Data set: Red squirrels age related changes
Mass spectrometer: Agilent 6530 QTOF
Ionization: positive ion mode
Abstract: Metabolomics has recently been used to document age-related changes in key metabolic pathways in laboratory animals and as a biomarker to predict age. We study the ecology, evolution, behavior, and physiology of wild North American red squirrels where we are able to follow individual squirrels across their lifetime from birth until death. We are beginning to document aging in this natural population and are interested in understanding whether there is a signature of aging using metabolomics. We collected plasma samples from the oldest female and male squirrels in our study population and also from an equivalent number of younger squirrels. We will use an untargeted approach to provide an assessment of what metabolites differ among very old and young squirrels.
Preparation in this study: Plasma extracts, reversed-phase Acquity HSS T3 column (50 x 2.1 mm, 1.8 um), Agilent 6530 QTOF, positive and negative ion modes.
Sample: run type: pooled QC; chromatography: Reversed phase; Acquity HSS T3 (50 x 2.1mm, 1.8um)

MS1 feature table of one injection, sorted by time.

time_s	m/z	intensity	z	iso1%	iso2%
1316	751.440	3.5e3	1	53	-
1316	423.182	3.4e3	-	-	-
1316	464.157	2.8e3	-	-	-
1316	429.299	1.4e4	1	32	-
1316	371.293	8.4e3	1	30	-
1316	323.246	3.7e3	-	-	-
1316	255.231	2.6e3	-	-	-
1316	452.283	2.4e3	-	-	-
1317	266.639	7.7e3	2	39	-
1317	333.242	7.7e3	1	27	-
1317	309.231	4.2e3	-	-	-
1317	295.225	3.9e3	-	-	-
1317	291.202	3.4e3	-	-	-
1317	351.253	3.4e3	-	-	-
1317	442.388	9.9e3	-	-	-
1317	305.247	7.8e3	1	21	-
1317	368.276	3.2e3	-	-	-
1317	455.291	3.2e3	-	-	-
1317	365.254	2.6e3	-	-	-
1318	431.315	1.4e4	1	31	-
1318	453.300	7.6e3	-	-	-
1318	116.986	4.2e3	-	-	-
1318	307.235	3.4e3	-	-	-
1318	329.243	2.8e3	-	-	-
1318	228.231	2.5e3	-	-	-
1318	279.231	1.1e4	-	-	-
1318	457.294	6.7e3	-	-	-
1318	402.356	4.0e3	-	-	-
1318	126.980	3.5e3	-	-	-
1319	443.308	4.2e3	-	-	-
1319	317.211	2.6e3	-	-	-
1319	277.214	2.4e3	-	-	-
1319	341.263	7.7e3	-	-	-
1320	600.280	5.8e3	1	32	-
1320	594.268	2.4e3	1	41	39
1320	270.278	6.4e3	-	-	-
1320	604.292	5.8e3	1	56	-
1320	558.294	4.3e3	-	-	-
1320	610.307	4.0e3	-	-	-
1321	798.976	1.5e4	2	76	-
1321	548.301	1.3e4	2	53	-
1321	801.984	1.3e4	2	89	-
1321	287.633	8.3e3	2	40	-
1321	546.795	4.8e3	-	-	-
1321	807.960	4.1e3	2	81	-
1321	287.134	3.7e3	-	-	-
1321	547.799	3.1e3	-	-	-
1321	271.658	3.0e3	-	-	-
1321	240.100	3.0e3	-	-	-
1321	573.307	3.0e3	2	57	-
1321	832.967	2.7e3	2	82	-
1321	289.634	7.6e3	2	41	-
1321	810.976	4.6e3	2	92	-
1321	813.981	4.4e3	2	91	-
1321	559.298	3.7e3	-	-	-
1322	551.314	1.1e4	2	58	-
1322	997.624	6.0e3	1	58	-
1322	560.299	4.5e3	2	45	-
1322	779.967	3.0e3	2	85	-
1322	529.291	2.8e3	2	51	-
1322	561.299	2.5e3	2	72	-
1322	341.210	8.7e3	-	-	-
1322	563.312	4.1e3	2	63	-
1322	375.251	3.7e3	1	26	-
1322	487.324	3.1e3	-	-	-
1322	518.789	2.8e3	-	-	-
1322	572.300	2.7e3	-	-	-
1323	260.639	1.4e4	2	32	-
1323	382.274	1.3e4	1	28	-
1323	300.633	7.2e3	2	36	-
1323	258.624	7.1e3	2	31	-
1323	501.286	5.9e3	-	-	-
1323	301.217	5.9e3	-	-	-
1323	530.291	4.6e3	2	56	-
1323	541.302	3.5e3	-	-	-
1323	301.633	3.0e3	-	-	-
1323	303.646	2.7e3	-	-	-
1323	590.323	9.3e3	1	38	-
1323	641.403	5.0e3	1	41	18
1323	287.237	4.0e3	-	-	-
1323	380.333	3.4e3	-	-	-
1323	418.389	2.9e3	1	36	-
1324	524.263	1.4e4	1	33	-
1324	454.332	4.0e3	-	-	-
1324	363.305	3.6e3	-	-	-
1324	531.345	3.2e3	-	-	-
1324	526.296	1.3e4	1	32	12
1324	270.624	5.4e3	-	-	-
1324	355.228	2.5e3	-	-	-
1325	140.994	6.5e3	-	-	-
1325	142.989	3.0e3	-	-	-
1325	409.302	2.4e3	-	-	-
1325	323.230	8.5e3	-	-	-
1325	186.981	6.7e3	-	-	-
1325	508.340	4.6e3	-	-	-
1325	331.233	3.4e3	-	-	-
1325	140.962	2.9e3	-	-	-
1325	182.982	2.6e3	-	-	-
1326	253.182	1.2e4	-	-	-
1326	424.364	1.2e4	-	-	-
